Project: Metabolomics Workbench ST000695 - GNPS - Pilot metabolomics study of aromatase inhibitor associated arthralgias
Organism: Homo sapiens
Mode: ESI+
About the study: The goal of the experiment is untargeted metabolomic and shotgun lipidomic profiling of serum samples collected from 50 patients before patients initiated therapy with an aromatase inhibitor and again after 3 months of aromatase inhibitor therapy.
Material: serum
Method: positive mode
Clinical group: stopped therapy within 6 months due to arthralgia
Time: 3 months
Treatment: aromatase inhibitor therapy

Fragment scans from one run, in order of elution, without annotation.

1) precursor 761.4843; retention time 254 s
Mz 179.1065 Int 43
Mz 184.0725 Int 13
Mz 203.1429 Int 17
Mz 219.1740 Int 998
Mz 632.3299 Int 12
Mz 688.3899 Int 35
Mz 744.4513 Int 110
Mz 761.4818 Int 1000

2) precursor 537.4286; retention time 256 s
Mz 59.0630 Int 216
Mz 195.0360 Int 249
Mz 281.0525 Int 69
Mz 282.0524 Int 81
Mz 337.2070 Int 40
Mz 393.2994 Int 61
Mz 417.1636 Int 52
Mz 433.2672 Int 55
Mz 477.2582 Int 41
Mz 477.3261 Int 103
Mz 479.3650 Int 30
Mz 484.3863 Int 30
Mz 520.3662 Int 52
Mz 537.4233 Int 1000

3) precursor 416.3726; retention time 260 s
Mz 129.0559 Int 20
Mz 199.0739 Int 33
Mz 299.1557 Int 25
Mz 304.0854 Int 33
Mz 319.2808 Int 25
Mz 356.1712 Int 55
Mz 356.2373 Int 27
Mz 358.2713 Int 27
Mz 371.3131 Int 24
Mz 381.3313 Int 45
Mz 399.2009 Int 48
Mz 399.2512 Int 266
Mz 399.3338 Int 110
Mz 416.3743 Int 1000

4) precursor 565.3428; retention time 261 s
Mz 116.9675 Int 116
Mz 133.1013 Int 80
Mz 195.0356 Int 1000
Mz 283.2064 Int 95
Mz 295.2058 Int 52
Mz 310.9997 Int 80
Mz 329.0043 Int 126
Mz 361.2578 Int 96
Mz 371.0527 Int 642
Mz 374.2574 Int 58
Mz 419.2927 Int 44
Mz 427.3022 Int 86
Mz 473.3347 Int 46
Mz 485.3295 Int 48

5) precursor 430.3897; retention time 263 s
Mz 98.0974 Int 12
Mz 116.1072 Int 6
Mz 156.1368 Int 32
Mz 174.1491 Int 127
Mz 297.2774 Int 128
Mz 395.3588 Int 10
Mz 412.3705 Int 7
Mz 430.3886 Int 1000

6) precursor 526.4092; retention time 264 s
Mz 87.0499 Int 9
Mz 89.0618 Int 26
Mz 133.0643 Int 67
Mz 133.0808 Int 17
Mz 133.0877 Int 53
Mz 177.0900 Int 494
Mz 195.0363 Int 35
Mz 327.1754 Int 49
Mz 327.1982 Int 163
Mz 422.1881 Int 25
Mz 491.4771 Int 21
Mz 509.1925 Int 49
Mz 509.4104 Int 88
Mz 526.4166 Int 1000

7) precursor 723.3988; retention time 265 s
Mz 59.0627 Int 88
Mz 195.0317 Int 8
Mz 326.2435 Int 11
Mz 663.3332 Int 10
Mz 663.3877 Int 10
Mz 663.4131 Int 10
Mz 682.2375 Int 123
Mz 706.3873 Int 5
Mz 714.5315 Int 5
Mz 723.4014 Int 1000

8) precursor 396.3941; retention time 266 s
Mz 59.0625 Int 1000
Mz 71.0858 Int 19
Mz 101.0593 Int 126
Mz 113.1325 Int 26
Mz 149.0232 Int 395
Mz 203.1309 Int 18
Mz 249.0741 Int 37
Mz 261.1479 Int 55
Mz 351.2393 Int 42
Mz 361.2426 Int 20
Mz 379.2094 Int 175
Mz 379.2363 Int 27
Mz 379.2750 Int 24
Mz 396.3958 Int 407

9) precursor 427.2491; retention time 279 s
Mz 59.0594 Int 6
Mz 164.9878 Int 115
Mz 179.0016 Int 199
Mz 180.9750 Int 68
Mz 194.9846 Int 17
Mz 194.9966 Int 34
Mz 247.0589 Int 113
Mz 261.0741 Int 20
Mz 279.0948 Int 20
Mz 329.1354 Int 22
Mz 410.2767 Int 74
Mz 410.4123 Int 25
Mz 427.2504 Int 1000

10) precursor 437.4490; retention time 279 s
Mz 59.0634 Int 150
Mz 71.0870 Int 56
Mz 83.0868 Int 45
Mz 89.0599 Int 78
Mz 100.1143 Int 1000
Mz 149.0219 Int 61
Mz 256.9572 Int 107
Mz 375.2940 Int 129
Mz 377.2679 Int 65
Mz 377.2873 Int 332
Mz 420.1821 Int 409
Mz 420.3146 Int 251
Mz 420.3334 Int 409
Mz 437.4464 Int 444

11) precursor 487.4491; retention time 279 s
Mz 59.0631 Int 1000
Mz 133.0969 Int 318
Mz 191.1460 Int 218

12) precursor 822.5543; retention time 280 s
Mz 184.0719 Int 226
Mz 219.1726 Int 21
Mz 350.1759 Int 66
Mz 351.1725 Int 15
Mz 568.3370 Int 45
Mz 569.3345 Int 23
Mz 569.3587 Int 34
Mz 628.2979 Int 38
Mz 639.4697 Int 11
Mz 763.2973 Int 12
Mz 787.5036 Int 99
Mz 804.5480 Int 599
Mz 805.5162 Int 15
Mz 822.5581 Int 1000

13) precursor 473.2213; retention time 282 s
Mz 117.0101 Int 13
Mz 147.0208 Int 104
Mz 147.1176 Int 34
Mz 159.0204 Int 14
Mz 165.0312 Int 39
Mz 210.9911 Int 28
Mz 223.0521 Int 14
Mz 229.0024 Int 40
Mz 279.1140 Int 13
Mz 305.0337 Int 50
Mz 335.1777 Int 25
Mz 361.0960 Int 122
Mz 417.1588 Int 1000
Mz 473.2214 Int 401

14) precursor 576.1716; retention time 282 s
Mz 217.1584 Int 31
Mz 239.1436 Int 32
Mz 299.0274 Int 89
Mz 315.0640 Int 34
Mz 423.0191 Int 34
Mz 463.0478 Int 281
Mz 479.0796 Int 1000
Mz 496.4279 Int 29
Mz 503.2770 Int 118
Mz 520.1064 Int 692
Mz 541.4622 Int 36
Mz 559.3510 Int 82
Mz 559.4521 Int 41
Mz 576.1653 Int 609

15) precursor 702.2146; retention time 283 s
Mz 223.0642 Int 147
Mz 267.0006 Int 148
Mz 281.0533 Int 287
Mz 297.0807 Int 108
Mz 341.0156 Int 287
Mz 355.0669 Int 993
Mz 371.1024 Int 765
Mz 429.0852 Int 366
Mz 445.1120 Int 539
Mz 463.1316 Int 135
Mz 621.2856 Int 196
Mz 644.3089 Int 404
Mz 685.1769 Int 185
Mz 702.2069 Int 1000

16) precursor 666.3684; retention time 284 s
Mz 223.0530 Int 12
Mz 271.2054 Int 14
Mz 279.1160 Int 19
Mz 335.1762 Int 21
Mz 433.1527 Int 22
Mz 453.1203 Int 21
Mz 509.1847 Int 103
Mz 565.2431 Int 75
Mz 621.3088 Int 933
Mz 666.3669 Int 1000

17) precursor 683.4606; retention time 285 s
Mz 59.0630 Int 73
Mz 195.0361 Int 73
Mz 279.1194 Int 72
Mz 500.4261 Int 63
Mz 500.4508 Int 137
Mz 510.1896 Int 208
Mz 511.1901 Int 204
Mz 566.2531 Int 79
Mz 567.2516 Int 182
Mz 621.3182 Int 91
Mz 622.3130 Int 429
Mz 623.3135 Int 1000
Mz 624.4306 Int 85
Mz 683.4584 Int 978

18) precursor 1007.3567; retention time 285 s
Mz 463.0481 Int 20
Mz 479.0741 Int 60
Mz 621.3020 Int 12
Mz 621.3270 Int 11
Mz 622.3070 Int 6
Mz 643.0949 Int 5
Mz 895.2301 Int 427
Mz 895.2904 Int 16
Mz 901.2283 Int 6
Mz 945.2374 Int 6
Mz 951.2970 Int 234
Mz 951.3519 Int 22
Mz 1004.0758 Int 14
Mz 1007.3523 Int 1000

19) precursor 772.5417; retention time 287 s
Mz 184.0737 Int 164
Mz 433.0391 Int 10
Mz 509.1927 Int 17
Mz 543.4916 Int 11
Mz 621.3095 Int 141
Mz 622.3102 Int 15
Mz 638.3285 Int 38
Mz 640.7631 Int 12
Mz 643.3182 Int 9
Mz 720.2826 Int 13
Mz 738.2632 Int 24
Mz 755.6090 Int 13
Mz 770.0840 Int 37
Mz 772.5453 Int 1000

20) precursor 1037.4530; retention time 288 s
Mz 271.2045 Int 21
Mz 335.1714 Int 24
Mz 399.2398 Int 25
Mz 416.2000 Int 13
Mz 417.1624 Int 208
Mz 453.1245 Int 37
Mz 509.1852 Int 88
Mz 565.2456 Int 134
Mz 621.3105 Int 1000
Mz 622.3032 Int 27
Mz 622.3275 Int 16
Mz 639.3270 Int 38
Mz 643.2878 Int 22
Mz 1037.4561 Int 393

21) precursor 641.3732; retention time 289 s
Mz 224.0560 Int 14
Mz 280.1180 Int 15
Mz 336.1808 Int 17
Mz 337.1831 Int 18
Mz 454.1227 Int 12
Mz 455.1287 Int 31
Mz 456.1308 Int 28
Mz 510.1898 Int 24
Mz 511.1917 Int 106
Mz 512.1935 Int 159
Mz 567.2506 Int 51
Mz 568.2562 Int 143
Mz 623.3164 Int 45
Mz 624.3187 Int 1000

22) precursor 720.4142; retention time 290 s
Mz 83.0872 Int 8
Mz 100.1138 Int 83
Mz 184.0737 Int 61
Mz 185.0764 Int 10
Mz 367.1003 Int 7
Mz 565.2433 Int 5
Mz 621.3107 Int 72
Mz 660.2529 Int 9
Mz 678.2758 Int 7
Mz 702.5542 Int 10
Mz 720.4112 Int 1000

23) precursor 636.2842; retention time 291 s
Mz 219.1721 Int 20
Mz 265.0972 Int 54
Mz 279.1098 Int 22
Mz 337.1544 Int 121
Mz 375.0822 Int 19
Mz 435.2469 Int 27
Mz 509.1741 Int 59
Mz 539.4075 Int 23
Mz 553.0065 Int 23
Mz 565.2430 Int 235
Mz 618.4817 Int 33
Mz 619.2897 Int 1000
Mz 619.4947 Int 25
Mz 621.3036 Int 382

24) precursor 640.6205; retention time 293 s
Mz 223.0515 Int 27
Mz 224.0549 Int 21
Mz 279.1144 Int 22
Mz 280.1180 Int 26
Mz 336.1801 Int 32
Mz 337.1833 Int 26
Mz 454.1260 Int 44
Mz 455.1281 Int 54
Mz 510.1880 Int 131
Mz 511.1907 Int 257
Mz 566.2499 Int 57
Mz 567.2534 Int 235
Mz 622.3112 Int 34
Mz 623.3143 Int 1000

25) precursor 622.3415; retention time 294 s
Mz 223.0513 Int 165
Mz 224.0551 Int 78
Mz 271.2058 Int 67
Mz 272.2092 Int 90
Mz 279.1138 Int 128
Mz 280.1176 Int 110
Mz 335.1779 Int 99
Mz 336.1795 Int 137
Mz 453.1213 Int 158
Mz 454.1255 Int 239
Mz 509.1831 Int 324
Mz 510.1879 Int 1000
Mz 565.2449 Int 109
Mz 566.2502 Int 744

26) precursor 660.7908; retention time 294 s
Mz 184.0792 Int 102
Mz 433.1501 Int 156
Mz 453.1239 Int 114
Mz 509.1711 Int 278
Mz 510.1863 Int 145
Mz 565.2512 Int 153
Mz 600.4417 Int 249
Mz 621.3059 Int 1000
Mz 621.3455 Int 147
Mz 622.3063 Int 133
Mz 624.2402 Int 414
Mz 625.4578 Int 187
Mz 627.1672 Int 804
Mz 652.2633 Int 642

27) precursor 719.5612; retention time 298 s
Mz 125.0004 Int 8
Mz 184.0733 Int 417
Mz 363.3434 Int 7
Mz 367.0952 Int 5
Mz 437.3154 Int 7
Mz 447.3299 Int 11
Mz 465.3444 Int 203
Mz 642.4838 Int 8
Mz 659.2657 Int 6
Mz 689.4196 Int 6
Mz 701.5605 Int 59
Mz 719.5670 Int 1000

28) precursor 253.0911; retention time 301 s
Mz 59.0633 Int 339
Mz 88.9376 Int 25
Mz 114.9528 Int 24
Mz 116.9680 Int 717
Mz 134.9794 Int 71
Mz 152.9893 Int 33
Mz 194.9627 Int 12
Mz 195.0362 Int 1000
Mz 236.1687 Int 13
Mz 253.0901 Int 90

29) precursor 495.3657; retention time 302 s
Mz 59.0625 Int 51
Mz 125.0600 Int 138
Mz 135.1195 Int 26
Mz 153.0553 Int 238
Mz 157.0449 Int 32
Mz 169.0599 Int 34
Mz 217.0197 Int 25
Mz 373.3476 Int 55
Mz 374.9418 Int 25
Mz 374.9992 Int 25
Mz 413.2697 Int 26
Mz 418.0028 Int 27
Mz 419.3525 Int 1000
Mz 495.3656 Int 944

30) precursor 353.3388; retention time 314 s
Mz 69.0715 Int 197
Mz 69.0789 Int 47
Mz 146.8719 Int 258
Mz 148.8881 Int 324
Mz 195.0331 Int 79
Mz 232.9827 Int 1000
Mz 250.9937 Int 360
Mz 293.0044 Int 931
Mz 301.2943 Int 49
Mz 335.2875 Int 104

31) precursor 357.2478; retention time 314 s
Mz 59.0626 Int 77
Mz 93.0792 Int 13
Mz 104.1135 Int 41
Mz 118.9196 Int 15
Mz 162.9474 Int 263
Mz 184.0762 Int 18
Mz 236.2389 Int 101
Mz 277.0600 Int 66
Mz 297.0067 Int 46
Mz 340.3571 Int 1000
Mz 348.2415 Int 323
Mz 357.2502 Int 918

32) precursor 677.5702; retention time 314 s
Mz 86.0984 Int 13
Mz 125.0006 Int 24
Mz 184.0740 Int 1000
Mz 185.0767 Int 325
Mz 186.0782 Int 161
Mz 659.5400 Int 35

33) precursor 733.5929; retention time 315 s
Mz 184.0735 Int 320
Mz 675.5421 Int 1000
Mz 733.5851 Int 167

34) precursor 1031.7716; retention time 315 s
Mz 492.4709 Int 18
Mz 584.2591 Int 50
Mz 675.5392 Int 31
Mz 694.5171 Int 136
Mz 697.5316 Int 84
Mz 697.5479 Int 27
Mz 698.5388 Int 14
Mz 699.5057 Int 16
Mz 713.4793 Int 21
Mz 713.5167 Int 38
Mz 786.0354 Int 38
Mz 1013.6319 Int 26
Mz 1028.4935 Int 19
Mz 1031.7832 Int 1000

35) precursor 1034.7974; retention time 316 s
Mz 514.4680 Int 33
Mz 638.4269 Int 50
Mz 638.4515 Int 147
Mz 675.5715 Int 49
Mz 694.5259 Int 26
Mz 697.5248 Int 1000
Mz 698.5137 Int 28
Mz 701.5396 Int 26
Mz 840.4865 Int 21
Mz 840.5887 Int 21
Mz 895.1978 Int 49
Mz 895.2211 Int 37
Mz 965.2950 Int 31
Mz 1034.7917 Int 302

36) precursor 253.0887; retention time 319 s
Mz 59.0635 Int 409
Mz 88.9374 Int 39
Mz 114.9527 Int 40
Mz 116.9682 Int 729
Mz 134.9787 Int 63
Mz 152.9896 Int 31
Mz 195.0364 Int 1000
Mz 236.1698 Int 10
Mz 253.0905 Int 72

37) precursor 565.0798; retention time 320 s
Mz 116.9665 Int 30
Mz 133.0636 Int 15
Mz 152.9883 Int 12
Mz 195.0350 Int 254
Mz 203.1413 Int 73
Mz 268.9520 Int 12
Mz 294.9973 Int 12
Mz 311.0005 Int 70
Mz 329.0026 Int 125
Mz 353.0399 Int 27
Mz 363.2731 Int 66
Mz 371.0540 Int 1000
Mz 523.2303 Int 16
Mz 565.0799 Int 96

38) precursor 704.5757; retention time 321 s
Mz 86.0976 Int 6
Mz 124.9987 Int 7
Mz 184.0734 Int 223
Mz 185.0765 Int 102
Mz 186.0782 Int 86
Mz 187.0787 Int 16
Mz 686.5539 Int 5
Mz 686.5714 Int 11
Mz 702.3171 Int 9
Mz 704.5674 Int 1000

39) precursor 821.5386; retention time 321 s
Mz 184.0733 Int 72
Mz 219.1751 Int 89
Mz 220.1758 Int 55
Mz 350.1708 Int 46
Mz 568.3474 Int 52
Mz 664.4669 Int 113
Mz 723.5372 Int 436
Mz 723.5641 Int 144
Mz 739.5214 Int 47
Mz 748.4734 Int 55
Mz 761.4932 Int 102
Mz 786.5130 Int 95
Mz 804.5041 Int 46
Mz 821.5419 Int 1000

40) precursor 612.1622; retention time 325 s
Mz 195.0380 Int 54
Mz 207.0303 Int 95
Mz 223.0627 Int 213
Mz 225.0457 Int 55
Mz 267.0042 Int 155
Mz 281.0531 Int 644
Mz 297.0836 Int 392
Mz 299.0628 Int 204
Mz 355.0706 Int 741
Mz 357.0659 Int 112
Mz 373.0910 Int 74
Mz 595.1397 Int 174
Mz 595.1893 Int 62
Mz 612.1695 Int 1000

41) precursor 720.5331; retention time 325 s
Mz 100.1121 Int 12
Mz 184.0741 Int 69
Mz 415.1818 Int 35
Mz 461.7882 Int 14
Mz 500.4797 Int 59
Mz 518.4960 Int 75
Mz 621.3447 Int 728
Mz 650.4255 Int 12
Mz 667.4628 Int 14
Mz 680.4191 Int 38
Mz 685.4763 Int 13
Mz 690.9958 Int 76
Mz 701.5468 Int 17
Mz 720.5328 Int 1000

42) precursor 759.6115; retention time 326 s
Mz 184.0733 Int 260
Mz 683.5464 Int 11
Mz 701.5582 Int 1000

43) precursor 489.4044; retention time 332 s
Mz 59.0642 Int 174
Mz 167.0658 Int 113
Mz 195.0370 Int 111
Mz 237.0786 Int 39
Mz 295.0080 Int 57
Mz 327.2562 Int 45
Mz 328.2718 Int 30
Mz 431.3693 Int 35
Mz 489.4008 Int 1000

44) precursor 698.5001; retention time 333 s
Mz 59.0610 Int 6
Mz 119.0869 Int 107
Mz 129.0562 Int 12
Mz 184.0749 Int 126
Mz 239.2328 Int 17
Mz 267.2775 Int 12
Mz 413.3240 Int 15
Mz 504.4442 Int 40
Mz 515.4777 Int 16
Mz 533.3809 Int 50
Mz 639.4361 Int 27
Mz 639.4525 Int 32
Mz 653.4433 Int 358
Mz 698.5009 Int 1000

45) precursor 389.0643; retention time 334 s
Mz 116.9677 Int 297
Mz 134.9785 Int 42
Mz 152.9865 Int 18
Mz 195.0361 Int 1000
Mz 329.0074 Int 13
Mz 371.0566 Int 172
Mz 389.0678 Int 55

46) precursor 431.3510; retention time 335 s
Mz 116.9661 Int 184
Mz 134.9813 Int 63
Mz 165.0904 Int 141
Mz 165.1162 Int 51
Mz 166.0928 Int 118
Mz 167.0718 Int 87
Mz 195.0342 Int 431
Mz 207.1004 Int 57
Mz 237.0828 Int 835
Mz 403.3514 Int 69
Mz 403.3651 Int 57
Mz 413.3299 Int 52
Mz 413.3491 Int 87
Mz 431.3521 Int 1000

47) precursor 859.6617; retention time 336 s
Mz 59.0635 Int 8
Mz 184.0723 Int 121
Mz 413.2641 Int 20
Mz 760.5892 Int 7
Mz 799.4930 Int 9
Mz 799.5372 Int 23
Mz 801.5562 Int 7
Mz 801.5895 Int 5
Mz 801.6559 Int 10
Mz 841.6210 Int 11
Mz 841.6761 Int 7
Mz 859.6640 Int 1000

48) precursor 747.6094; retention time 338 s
Mz 184.0734 Int 409
Mz 671.5702 Int 18
Mz 689.5555 Int 1000
Mz 690.0779 Int 17
Mz 729.5533 Int 24
Mz 747.6017 Int 596

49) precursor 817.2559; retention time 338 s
Mz 59.0638 Int 118
Mz 179.1074 Int 297
Mz 184.0752 Int 121
Mz 195.0362 Int 168
Mz 219.1750 Int 808
Mz 470.2231 Int 96
Mz 530.2678 Int 102
Mz 688.4069 Int 204
Mz 712.5451 Int 89
Mz 758.4167 Int 275
Mz 759.6071 Int 245
Mz 800.5106 Int 283
Mz 800.5389 Int 330
Mz 817.2614 Int 1000

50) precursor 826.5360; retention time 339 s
Mz 146.9810 Int 8
Mz 184.0729 Int 25
Mz 643.4703 Int 150
Mz 767.4570 Int 142
Mz 768.5451 Int 9
Mz 808.5880 Int 79
Mz 809.5045 Int 8
Mz 826.5329 Int 1000

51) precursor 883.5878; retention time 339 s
Mz 184.0742 Int 241
Mz 419.3111 Int 12
Mz 671.5336 Int 27
Mz 689.5576 Int 1000
Mz 689.6133 Int 18
Mz 825.5972 Int 34
Mz 883.5813 Int 217

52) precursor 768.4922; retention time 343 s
Mz 162.9550 Int 32
Mz 184.0720 Int 108
Mz 185.0812 Int 13
Mz 547.4652 Int 9
Mz 585.4380 Int 6
Mz 709.3594 Int 7
Mz 709.4176 Int 179
Mz 715.5204 Int 10
Mz 766.0403 Int 21
Mz 768.4951 Int 1000

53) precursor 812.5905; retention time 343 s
Mz 184.0733 Int 131
Mz 203.1418 Int 13
Mz 219.1747 Int 32
Mz 752.5305 Int 10
Mz 754.5358 Int 1000
Mz 812.5944 Int 316

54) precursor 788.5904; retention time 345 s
Mz 184.0729 Int 146
Mz 594.4879 Int 28
Mz 730.5381 Int 1000
Mz 788.5946 Int 185

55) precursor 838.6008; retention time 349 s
Mz 184.0734 Int 119
Mz 780.5529 Int 1000
Mz 838.6061 Int 170

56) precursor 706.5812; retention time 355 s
Mz 125.0002 Int 7
Mz 184.0733 Int 267
Mz 185.0761 Int 117
Mz 186.0776 Int 100
Mz 187.0809 Int 15
Mz 688.5712 Int 14
Mz 703.5735 Int 7
Mz 704.3270 Int 9
Mz 706.5842 Int 1000

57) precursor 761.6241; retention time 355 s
Mz 184.0734 Int 276
Mz 703.5746 Int 1000
Mz 761.6226 Int 100

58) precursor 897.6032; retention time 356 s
Mz 184.0731 Int 185
Mz 703.5739 Int 1000
Mz 897.5995 Int 169

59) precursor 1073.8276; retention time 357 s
Mz 184.0739 Int 13
Mz 280.2681 Int 5
Mz 520.5126 Int 21
Mz 682.4674 Int 21
Mz 693.0338 Int 6
Mz 703.5738 Int 25
Mz 722.5430 Int 75
Mz 741.5329 Int 124
Mz 756.5292 Int 9
Mz 780.5602 Int 24
Mz 814.0645 Int 16
Mz 865.5101 Int 51
Mz 1073.8307 Int 1000

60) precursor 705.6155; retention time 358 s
Mz 86.0979 Int 15
Mz 125.0000 Int 26
Mz 184.0737 Int 1000
Mz 185.0768 Int 375
Mz 186.0779 Int 155
Mz 687.5705 Int 44
Mz 703.3149 Int 27

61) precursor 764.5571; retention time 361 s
Mz 184.0736 Int 302
Mz 185.0753 Int 14
Mz 337.2743 Int 30
Mz 579.5375 Int 16
Mz 623.5006 Int 334
Mz 666.4885 Int 31
Mz 703.5634 Int 42
Mz 704.5745 Int 60
Mz 705.5779 Int 43
Mz 706.5354 Int 1000
Mz 725.5578 Int 18
Mz 726.5677 Int 11
Mz 756.5666 Int 12
Mz 764.5524 Int 821

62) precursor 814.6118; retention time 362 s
Mz 184.0734 Int 146
Mz 756.5524 Int 1000
Mz 806.5658 Int 16

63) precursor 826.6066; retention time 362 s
Mz 184.0737 Int 159
Mz 768.5504 Int 1000
Mz 781.5620 Int 31
Mz 782.5736 Int 18
Mz 823.9203 Int 12
Mz 826.5947 Int 521

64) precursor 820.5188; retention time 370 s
Mz 162.9569 Int 14
Mz 184.0735 Int 135
Mz 185.0735 Int 7
Mz 385.2729 Int 6
Mz 637.4369 Int 13
Mz 637.4855 Int 10
Mz 733.5417 Int 6
Mz 761.4503 Int 172
Mz 762.5720 Int 13
Mz 790.5585 Int 10
Mz 807.5497 Int 9
Mz 817.9086 Int 8
Mz 820.5222 Int 1000

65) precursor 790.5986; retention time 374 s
Mz 184.0732 Int 400
Mz 369.3523 Int 118
Mz 404.3865 Int 50
Mz 649.5135 Int 27
Mz 732.5525 Int 1000
Mz 756.5516 Int 94
Mz 757.5643 Int 64
Mz 758.5643 Int 39
Mz 782.5478 Int 19

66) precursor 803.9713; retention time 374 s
Mz 184.0732 Int 639
Mz 185.0746 Int 66
Mz 621.4825 Int 16
Mz 745.4684 Int 11
Mz 745.5548 Int 15
Mz 781.5718 Int 14
Mz 782.5685 Int 877
Mz 783.5686 Int 1000
Mz 784.5728 Int 237
Mz 785.5745 Int 12

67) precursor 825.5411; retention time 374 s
Mz 184.0723 Int 80
Mz 478.3376 Int 83
Mz 550.3283 Int 145
Mz 623.4983 Int 36
Mz 661.4222 Int 29
Mz 697.4278 Int 48
Mz 785.4424 Int 72
Mz 806.5614 Int 176
Mz 807.5603 Int 34
Mz 807.5872 Int 43
Mz 808.5709 Int 44
Mz 809.5771 Int 45
Mz 809.6050 Int 22
Mz 825.5405 Int 1000

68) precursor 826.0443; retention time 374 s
Mz 184.0731 Int 95
Mz 478.3309 Int 166
Mz 550.3207 Int 103
Mz 551.3242 Int 46
Mz 623.4869 Int 32
Mz 697.9192 Int 58
Mz 772.4969 Int 36
Mz 785.4166 Int 31
Mz 785.4390 Int 34
Mz 806.5623 Int 156
Mz 807.5712 Int 75
Mz 807.5941 Int 60
Mz 808.5656 Int 50
Mz 826.0424 Int 1000

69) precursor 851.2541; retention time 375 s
Mz 184.0718 Int 146
Mz 281.0535 Int 76
Mz 355.0647 Int 152
Mz 356.0677 Int 199
Mz 371.0975 Int 201
Mz 372.1019 Int 135
Mz 429.0873 Int 98
Mz 430.0897 Int 123
Mz 445.1141 Int 135
Mz 446.1240 Int 159
Mz 645.4779 Int 74
Mz 806.5684 Int 515
Mz 816.2040 Int 99
Mz 851.2449 Int 1000

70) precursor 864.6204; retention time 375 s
Mz 184.0734 Int 105
Mz 806.5676 Int 1000
Mz 864.6210 Int 129

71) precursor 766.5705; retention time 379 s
Mz 184.0732 Int 338
Mz 580.5358 Int 26
Mz 581.5389 Int 22
Mz 623.5001 Int 19
Mz 624.5054 Int 28
Mz 625.5076 Int 220
Mz 758.5671 Int 1000
Mz 766.5680 Int 918

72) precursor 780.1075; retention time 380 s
Mz 184.0733 Int 563
Mz 185.0754 Int 72
Mz 186.0780 Int 13
Mz 597.4836 Int 21
Mz 721.4772 Int 25
Mz 758.5666 Int 663
Mz 759.5701 Int 1000
Mz 760.5727 Int 496
Mz 761.5781 Int 14

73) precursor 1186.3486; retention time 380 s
Mz 184.0717 Int 144
Mz 758.5659 Int 596
Mz 759.5749 Int 114
Mz 782.5689 Int 1000
Mz 783.5688 Int 337
Mz 784.5688 Int 90
Mz 806.5666 Int 254
Mz 807.5562 Int 95
Mz 807.5900 Int 60
Mz 808.5806 Int 368
Mz 809.5657 Int 30
Mz 832.5822 Int 403
Mz 833.5802 Int 40
Mz 855.5621 Int 37

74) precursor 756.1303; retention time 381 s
Mz 86.0933 Int 12
Mz 184.0729 Int 1000
Mz 185.0711 Int 27
Mz 754.1576 Int 24

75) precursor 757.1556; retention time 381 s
Mz 86.0961 Int 40
Mz 124.9948 Int 19
Mz 184.0736 Int 1000
Mz 185.0733 Int 154
Mz 502.3375 Int 39
Mz 733.5554 Int 24

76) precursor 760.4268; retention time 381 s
Mz 86.0978 Int 27
Mz 125.0000 Int 56
Mz 184.0728 Int 1000
Mz 185.0759 Int 521
Mz 186.0775 Int 263
Mz 497.3415 Int 17
Mz 498.3440 Int 15
Mz 758.1295 Int 96

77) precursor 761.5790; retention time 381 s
Mz 124.9994 Int 7
Mz 184.0733 Int 276
Mz 185.0763 Int 125
Mz 186.0775 Int 89
Mz 187.0803 Int 10
Mz 759.1337 Int 15
Mz 761.5740 Int 1000

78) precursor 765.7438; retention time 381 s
Mz 184.0728 Int 28
Mz 579.5325 Int 190
Mz 580.5370 Int 163
Mz 623.5010 Int 69
Mz 624.5050 Int 1000
Mz 748.5430 Int 15

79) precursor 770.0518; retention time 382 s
Mz 184.0732 Int 123
Mz 579.5345 Int 118
Mz 580.5360 Int 1000
Mz 581.5405 Int 185
Mz 597.4817 Int 44
Mz 598.4872 Int 20
Mz 721.4766 Int 50
Mz 722.4686 Int 23
Mz 752.5466 Int 53
Mz 758.5664 Int 294
Mz 759.5706 Int 210
Mz 760.5703 Int 35
Mz 761.5772 Int 33
Mz 770.0567 Int 48

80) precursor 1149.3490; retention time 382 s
Mz 184.0725 Int 81
Mz 758.5658 Int 1000
Mz 759.5682 Int 127
Mz 780.5481 Int 27
Mz 781.5495 Int 28
Mz 782.5653 Int 477
Mz 783.5659 Int 55
Mz 1149.3419 Int 19

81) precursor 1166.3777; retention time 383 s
Mz 184.0729 Int 61
Mz 758.5662 Int 1000
Mz 759.5668 Int 110
Mz 782.5657 Int 498
Mz 783.5678 Int 58

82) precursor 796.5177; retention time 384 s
Mz 162.9569 Int 39
Mz 184.0736 Int 1000
Mz 579.5326 Int 120
Mz 580.5381 Int 57
Mz 607.5571 Int 32
Mz 737.4492 Int 658
Mz 758.5692 Int 43
Mz 759.5700 Int 46
Mz 782.5623 Int 66
Mz 783.5716 Int 105
Mz 784.5820 Int 72
Mz 792.5878 Int 34
Mz 793.6111 Int 39
Mz 794.0015 Int 32

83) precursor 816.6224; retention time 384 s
Mz 184.0735 Int 159
Mz 758.5680 Int 1000
Mz 782.5659 Int 12
Mz 783.5708 Int 11
Mz 806.5699 Int 13
Mz 807.5753 Int 12
Mz 808.5837 Int 80
Mz 809.5844 Int 14
Mz 816.6160 Int 169

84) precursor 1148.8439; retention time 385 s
Mz 184.0723 Int 86
Mz 597.4873 Int 17
Mz 721.4716 Int 28
Mz 722.4835 Int 18
Mz 732.5569 Int 10
Mz 758.5654 Int 1000
Mz 759.5720 Int 159
Mz 760.5650 Int 14
Mz 780.5485 Int 299
Mz 781.5552 Int 163
Mz 782.5662 Int 343
Mz 1148.8395 Int 140

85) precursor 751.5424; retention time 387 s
Mz 184.0710 Int 32
Mz 327.2908 Int 28
Mz 359.2583 Int 24
Mz 360.2620 Int 34
Mz 361.2671 Int 54
Mz 362.2711 Int 41
Mz 390.2706 Int 26
Mz 391.2776 Int 37
Mz 579.5341 Int 1000
Mz 609.5154 Int 37
Mz 610.5195 Int 176
Mz 636.5463 Int 24
Mz 693.5651 Int 34
Mz 751.5409 Int 948

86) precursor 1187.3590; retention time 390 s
Mz 184.0725 Int 177
Mz 746.5648 Int 89
Mz 758.5690 Int 452
Mz 759.5682 Int 169
Mz 782.5681 Int 312
Mz 783.5677 Int 106
Mz 784.5831 Int 806
Mz 785.5859 Int 275
Mz 806.5663 Int 279
Mz 807.5682 Int 116
Mz 808.5822 Int 1000
Mz 809.5913 Int 260
Mz 832.5772 Int 72
Mz 1187.3586 Int 146

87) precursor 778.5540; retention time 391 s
Mz 125.0010 Int 23
Mz 184.0728 Int 722
Mz 579.5351 Int 190
Mz 637.5175 Int 1000
Mz 746.5734 Int 20
Mz 758.5650 Int 351
Mz 759.5789 Int 34

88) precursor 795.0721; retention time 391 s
Mz 184.0728 Int 425
Mz 185.0762 Int 76
Mz 579.5328 Int 326
Mz 623.4996 Int 42
Mz 758.5574 Int 83
Mz 759.5688 Int 62
Mz 780.5424 Int 69
Mz 781.5483 Int 64
Mz 782.5637 Int 67
Mz 784.5800 Int 539
Mz 785.5837 Int 862
Mz 786.5874 Int 1000
Mz 787.5912 Int 545
Mz 788.5917 Int 182

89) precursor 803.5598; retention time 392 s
Mz 184.0740 Int 166
Mz 478.3259 Int 41
Mz 502.3294 Int 34
Mz 504.3487 Int 36
Mz 528.3459 Int 55
Mz 601.5190 Int 39
Mz 675.4409 Int 28
Mz 758.5673 Int 69
Mz 763.4608 Int 42
Mz 782.5663 Int 164
Mz 783.5724 Int 31
Mz 784.5864 Int 230
Mz 785.5893 Int 48
Mz 803.5576 Int 1000

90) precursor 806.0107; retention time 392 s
Mz 124.9996 Int 10
Mz 184.0732 Int 647
Mz 185.0761 Int 49
Mz 601.5173 Int 12
Mz 623.5005 Int 57
Mz 747.4925 Int 64
Mz 747.5750 Int 11
Mz 758.5657 Int 17
Mz 759.5762 Int 11
Mz 784.5828 Int 761
Mz 785.5857 Int 1000
Mz 786.5901 Int 359

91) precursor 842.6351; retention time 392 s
Mz 184.0730 Int 111
Mz 784.5824 Int 1000
Mz 842.6337 Int 166
